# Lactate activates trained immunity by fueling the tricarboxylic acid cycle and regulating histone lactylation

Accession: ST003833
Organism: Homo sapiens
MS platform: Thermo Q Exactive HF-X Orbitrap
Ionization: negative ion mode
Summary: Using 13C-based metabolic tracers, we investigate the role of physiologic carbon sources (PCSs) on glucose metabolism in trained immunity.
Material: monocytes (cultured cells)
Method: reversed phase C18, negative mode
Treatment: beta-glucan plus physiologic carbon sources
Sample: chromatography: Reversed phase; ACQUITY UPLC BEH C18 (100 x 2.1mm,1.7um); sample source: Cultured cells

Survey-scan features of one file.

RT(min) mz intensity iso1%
8.41 407.281 4.3e4 26
8.41 379.278 2.4e4 -
8.41 274.185 2.2e4 -
8.41 453.287 9.9e3 -
8.41 574.280 9.5e3 -
8.42 319.192 5.0e4 23
8.42 309.154 3.6e4 -
8.42 251.166 1.5e4 -
8.42 289.087 1.5e4 -
8.42 570.249 1.1e4 -
8.42 367.192 1.0e4 -
8.42 285.186 8.6e3 -
8.42 475.268 7.6e3 -
8.42 308.100 7.6e3 -
8.43 249.150 8.0e4 -
8.43 333.208 5.3e4 18
8.43 325.239 2.0e4 -
8.43 371.185 1.4e4 -
8.43 651.281 1.2e4 -
8.44 347.185 4.0e4 24
8.44 208.098 2.0e4 -
8.44 209.119 1.9e4 -
8.44 371.245 1.6e4 -
8.44 415.172 1.4e4 -
8.44 261.186 8.2e3 -
8.45 611.474 1.2e4 -
8.45 253.181 1.2e4 -
8.45 377.259 1.1e4 -
8.45 140.986 8.0e3 -
8.46 373.203 5.3e4 25
8.46 377.234 4.1e4 27
8.46 177.165 3.0e4 -
8.46 298.185 2.6e4 -
8.46 340.160 1.6e4 -
8.46 429.250 1.5e4 -
8.46 381.226 1.2e4 -
8.46 349.216 8.7e3 -
8.46 366.173 8.1e3 -
8.47 499.286 2.1e4 30
8.47 419.222 9.8e3 -
8.47 636.290 9.0e3 -
8.47 393.184 8.8e3 -
8.47 394.892 1.4e4 -
8.47 402.233 8.1e3 -
8.47 167.035 7.9e3 -
8.49 309.208 1.5e5 17
8.49 411.195 6.8e4 25
8.49 431.185 3.3e4 23
8.49 427.211 2.9e4 32
8.49 421.156 1.7e4 -
8.49 330.175 1.3e4 -
8.49 89.807 9.1e3 -
8.50 260.958 3.0e4 -
8.50 495.198 1.2e4 -
8.50 611.287 8.0e3 -
8.50 222.114 7.9e3 -
8.51 287.166 1.8e4 -
8.51 140.987 8.8e3 -
8.52 403.212 3.7e4 27
8.52 285.208 1.5e4 -
8.52 331.154 1.3e4 -
8.52 300.951 1.3e4 -
8.52 471.198 1.1e4 -
8.52 83.807 1.1e4 -
8.52 232.964 1.0e4 -
8.52 379.231 8.2e3 -
8.52 371.067 8.0e3 -
8.52 167.035 7.6e3 -
8.53 498.290 9.7e4 30
8.53 265.181 5.6e4 16
8.53 450.927 1.8e4 -
8.53 452.924 1.6e4 -
8.53 322.149 1.4e4 -
8.53 238.932 1.1e4 -
8.53 253.099 9.4e3 -
8.53 306.920 7.3e3 -
8.54 278.177 1.6e4 -
8.55 111.020 7.1e4 -
8.55 88.041 5.6e4 -
8.55 305.176 2.0e4 -
8.55 459.203 1.3e4 -
8.55 306.175 1.3e4 -
8.55 397.217 1.1e4 -
8.55 335.187 8.3e3 -
8.56 523.268 2.8e4 19
8.56 328.946 2.4e4 -
8.56 309.169 2.1e4 -
8.56 278.925 1.1e4 -
8.56 245.155 7.4e3 -
8.56 164.036 8.2e3 -
8.57 352.217 1.9e4 -
8.57 573.457 1.4e4 36
8.57 467.170 8.8e3 -
8.58 275.166 1.2e4 -
8.59 635.287 4.0e4 37
8.59 291.197 3.6e4 20
8.59 307.192 2.4e4 23
8.59 448.308 1.2e4 45
8.59 170.945 8.9e3 -
8.60 314.078 1.5e4 -
8.60 297.048 1.4e4 -
8.60 315.197 1.1e4 -
8.60 256.192 9.1e3 -
8.61 421.224 1.7e5 24
8.61 411.195 1.3e5 22
8.61 313.079 7.6e4 -
8.61 438.214 3.3e4 22
8.61 91.022 3.1e4 -
8.61 315.076 1.1e4 -
8.61 423.185 8.9e3 -
8.62 315.255 3.2e4 23
8.62 375.219 3.1e4 28
8.62 270.216 1.6e4 -
8.62 430.282 8.9e3 -
8.63 254.917 1.7e4 -
8.63 427.220 1.2e4 -
8.63 578.312 1.1e4 -
8.63 250.930 8.9e3 -
8.64 243.197 7.3e4 12
8.64 538.258 2.2e4 -
8.64 361.201 1.6e4 -
8.64 275.202 1.2e4 -
8.64 299.223 1.1e4 -
8.64 490.258 9.1e3 -
8.64 183.067 8.1e3 -
8.65 233.155 1.6e5 15
8.65 267.197 2.7e4 19
8.65 229.181 2.2e4 -
8.65 396.934 9.4e3 -
8.66 309.208 5.6e4 17
8.66 620.323 1.0e4 -
8.66 327.201 9.6e3 -
8.66 283.138 7.5e3 -
8.66 313.182 7.4e3 -
8.66 281.213 8.1e4 18
8.66 311.223 8.0e4 20
8.66 305.213 5.0e4 21
8.66 270.208 2.6e4 -
8.66 285.208 2.4e4 -
8.66 459.203 1.2e4 -
8.66 558.286 9.3e3 -
8.68 363.216 3.4e4 -
8.68 339.236 9.9e3 -
8.68 73.808 9.0e3 -
8.68 286.239 7.9e3 -
8.68 331.205 7.4e3 -
8.69 483.312 1.9e4 -
8.69 431.204 1.3e4 -
8.70 411.252 1.0e4 -
8.70 404.249 9.8e3 -
8.70 423.185 8.3e3 -
8.70 309.169 4.3e4 -
8.70 573.457 3.2e4 38
8.70 231.139 1.2e4 -
8.70 326.159 9.6e3 -
8.71 110.976 1.5e5 -
8.72 177.165 1.4e4 -
8.73 279.197 1.0e5 19
8.73 626.313 1.0e4 -
8.73 347.185 9.4e3 -
8.73 490.258 9.1e3 -
8.74 75.009 1.1e5 -
8.74 492.274 6.0e4 26
8.74 96.960 6.0e4 -
8.74 180.974 5.9e4 -
8.74 248.961 5.7e4 -
8.74 538.258 5.6e4 35
8.74 580.327 5.1e4 25
8.74 220.966 4.6e4 -
8.74 288.953 4.2e4 -
8.74 377.259 3.8e4 -
8.74 186.114 3.5e4 -
8.74 144.067 3.5e4 -
8.74 197.155 3.2e4 -
8.74 378.175 3.1e4 -
8.74 316.949 2.8e4 -
8.74 500.242 2.6e4 -
8.74 105.020 2.5e4 -
8.74 186.930 2.2e4 -
8.74 532.269 2.2e4 31
8.74 377.235 2.1e4 -
8.74 226.966 2.1e4 -
8.74 103.004 2.1e4 -
8.74 381.230 1.9e4 -
8.74 305.176 1.9e4 -
8.74 132.868 1.5e4 -
8.74 339.213 1.4e4 -
8.74 351.248 1.4e4 -
8.74 199.171 1.3e4 -
8.74 419.314 1.3e4 -
8.74 173.119 1.3e4 -
8.74 247.171 1.2e4 -
8.74 300.201 1.1e4 -
8.74 192.971 1.1e4 -
8.74 172.098 1.1e4 -
8.74 159.030 1.1e4 -
8.74 322.905 9.2e3 -
8.74 165.067 8.8e3 -
8.74 134.865 8.5e3 -
8.74 449.313 8.2e3 -
